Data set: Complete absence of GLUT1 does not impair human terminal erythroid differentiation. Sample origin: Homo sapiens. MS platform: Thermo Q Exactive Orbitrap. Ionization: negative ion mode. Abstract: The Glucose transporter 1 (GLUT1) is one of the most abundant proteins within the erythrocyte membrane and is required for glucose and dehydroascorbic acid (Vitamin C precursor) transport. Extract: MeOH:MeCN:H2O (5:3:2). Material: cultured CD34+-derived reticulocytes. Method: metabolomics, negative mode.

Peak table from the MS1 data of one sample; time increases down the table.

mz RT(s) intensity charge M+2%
280.9210 47 9.4e3 - -
250.9549 47 8.9e3 - -
408.9329 47 8.0e3 - -
536.8625 47 7.9e3 - -
480.8703 47 7.9e3 - -
130.9563 47 7.7e3 - -
372.9143 47 7.6e3 - -
442.8727 47 7.5e3 - -
454.8602 47 7.1e3 - -
462.9049 47 7.0e3 - -
294.9366 47 6.3e3 - -
546.8661 47 6.2e3 - -
440.9015 47 5.7e3 - -
268.8954 47 5.7e3 - -
562.8399 47 5.4e3 - -
346.9113 47 5.3e3 - -
580.8062 47 5.0e3 - -
468.8500 47 4.9e3 - -
498.8408 47 4.7e3 - -
612.8389 47 4.7e3 - -
634.8153 47 4.3e3 - -
452.8764 47 3.8e3 - -
444.8890 47 3.7e3 - -
276.9083 47 2.7e4 - -
278.9240 47 1.9e4 - -
410.8914 47 8.9e3 - -
496.8448 47 7.1e3 - -
478.8785 47 6.8e3 - -
414.8787 47 4.8e3 - -
544.9077 47 4.4e3 - -
388.8884 47 3.4e3 - -
534.8214 47 3.4e3 - -
236.9391 48 1.1e4 - -
138.0548 48 8.9e3 - -
476.9202 48 6.2e3 - -
212.9332 48 6.2e3 - -
294.8978 48 6.2e3 - -
180.0656 48 5.6e3 - -
482.8657 48 5.3e3 - -
400.8885 48 5.0e3 - -
426.8649 48 4.7e3 - -
536.8379 48 4.4e3 - -
352.9034 48 2.6e3 - -
316.9009 48 8.7e3 - -
120.9264 48 6.5e3 - -
374.8854 48 6.4e3 - -
384.8886 48 5.1e3 - -
332.9012 48 4.8e3 - -
558.8659 48 4.4e3 - -
182.9668 48 4.2e3 - -
226.9102 48 3.9e3 - -
125.0230 48 3.0e3 - -
286.9373 49 6.3e4 - -
208.9205 49 3.2e4 - -
302.9112 49 2.9e4 - -
224.8946 49 1.3e4 - -
142.9481 49 6.0e3 - -
460.8888 49 4.6e3 - -
474.9045 49 2.8e3 - -
260.8715 49 2.5e3 - -
152.9770 49 4.7e4 - -
129.9744 49 1.5e4 - -
270.9003 49 8.2e3 - -
76.9574 49 6.9e3 - -
386.8727 49 6.8e3 - -
226.8918 49 6.2e3 - -
198.0739 49 5.6e3 - -
544.8501 49 5.5e3 - -
250.9105 49 5.4e3 - -
266.8791 49 5.4e3 - -
494.8523 49 4.9e3 - -
424.8496 49 4.7e3 - -
224.9333 49 3.9e3 - -
548.8366 49 3.3e3 - -
156.9639 49 2.9e3 - -
316.9269 50 1.9e4 - -
326.9298 50 1.9e4 - -
130.0860 50 1.7e4 - -
342.9037 50 1.2e4 - -
292.8824 50 1.2e4 - -
392.9016 50 1.0e4 - -
360.8698 50 1.0e4 - -
154.9271 50 9.6e3 - -
318.8851 50 9.6e3 - -
408.8755 50 8.9e3 - -
346.8921 50 7.7e3 - -
424.9070 50 7.5e3 - -
356.9195 50 7.4e3 - -
244.8974 50 6.0e3 - -
332.8751 50 5.7e3 - -
382.8729 50 5.2e3 - -
364.9067 50 5.1e3 - -
262.9549 50 5.0e3 - -
330.9167 50 4.7e3 - -
144.9532 50 4.5e3 - -
560.8241 50 4.2e3 - -
372.8940 50 4.1e3 - -
412.8623 50 3.7e3 - -
80.9153 50 3.6e3 - -
400.8426 50 2.5e3 - -
348.8489 50 2.4e3 - -
232.9652 50 4.5e4 - -
234.9235 50 4.5e4 - -
258.9423 50 3.8e4 - -
74.9603 50 1.9e4 - -
248.9134 50 1.7e4 - -
248.9393 50 1.6e4 - -
340.9455 50 1.2e4 - -
324.9142 50 1.1e4 - -
210.9176 50 1.0e4 - -
394.9171 50 9.5e3 - -
367.1051 50 9.3e3 - -
198.8916 50 9.1e3 - -
290.9240 50 9.0e3 - -
250.8976 50 7.7e3 - -
278.9050 50 7.3e3 - -
122.0233 50 7.0e3 - -
146.9818 50 6.8e3 - -
314.8853 50 6.5e3 - -
330.8592 50 5.9e3 - -
238.8845 50 5.7e3 - -
114.9788 50 5.6e3 - -
476.8625 50 5.3e3 - -
440.8810 50 5.3e3 - -
448.8679 50 5.2e3 - -
490.8786 50 5.0e3 - -
320.9008 50 4.5e3 - -
398.8468 50 4.5e3 - -
398.9040 50 4.3e3 - -
254.8585 50 3.8e3 - -
516.8548 50 3.7e3 - -
432.8941 50 3.7e3 - -
492.8369 50 3.3e3 - -
280.8614 50 3.3e3 - -
370.8517 50 3.2e3 - -
168.9720 50 3.1e3 - -
190.9541 51 6.3e4 - -
274.9164 51 1.8e4 - -
128.9791 51 1.0e4 - -
264.8875 51 9.0e3 - -
150.9613 51 7.2e3 - -
406.9172 51 7.1e3 - -
96.9206 51 6.7e3 - -
200.8887 51 6.3e3 - -
290.8904 51 6.1e3 - -
358.8779 51 5.6e3 - -
216.8627 51 3.5e3 - -
362.8910 51 3.0e3 - -
318.8979 51 2.9e3 - -
430.8771 51 2.6e3 - -
148.9789 51 2.5e3 - -
280.8952 51 2.4e3 - -
288.9320 51 7.8e3 - -
108.9005 51 6.7e3 - -
356.8623 51 4.9e3 - -
306.8980 52 5.9e3 - -
422.8913 52 5.6e3 - -
214.8657 52 5.4e3 - -
219.9529 52 4.5e3 - -
414.8208 52 3.3e3 - -
346.8331 52 3.2e3 - -
202.9122 52 2.9e3 - -
506.8526 52 2.5e3 - -
126.9037 52 8.3e3 - -
354.9039 52 6.3e3 - -
132.9451 52 5.0e3 - -
320.8301 52 3.4e3 - -
462.8838 52 3.3e3 - -
127.0751 52 3.2e3 - -
354.8782 52 3.0e3 - -
225.1103 52 2.7e3 - -
370.9352 52 2.6e3 - -
264.9264 52 2.5e3 - -
274.8864 52 2.2e3 - -
436.8233 52 2.2e3 - -
154.9950 52 2.1e3 - -
222.9363 53 9.1e3 - -
296.9192 53 8.9e3 - -
178.9872 53 3.9e3 - -
144.9737 53 2.6e3 - -
332.8566 53 2.1e3 - -
180.9253 53 2.4e4 - -
272.9581 53 1.4e4 - -
189.0161 53 1.3e4 - -
230.9471 53 8.0e3 - -
220.9182 53 6.7e3 - -
378.9224 53 4.0e3 - -
240.8815 53 3.5e3 - -
408.8288 53 2.9e3 - -
384.8102 53 2.5e3 - -
392.8550 53 2.5e3 - -
206.9283 54 2.4e4 - -
115.9193 54 2.1e4 - -
204.9700 54 2.0e4 - -
272.9008 54 1.5e4 - -
256.9266 54 1.3e4 - -
100.9631 54 1.2e4 - -
196.8992 54 1.0e4 - -
262.8719 54 8.3e3 - -
168.9510 54 7.8e3 - -
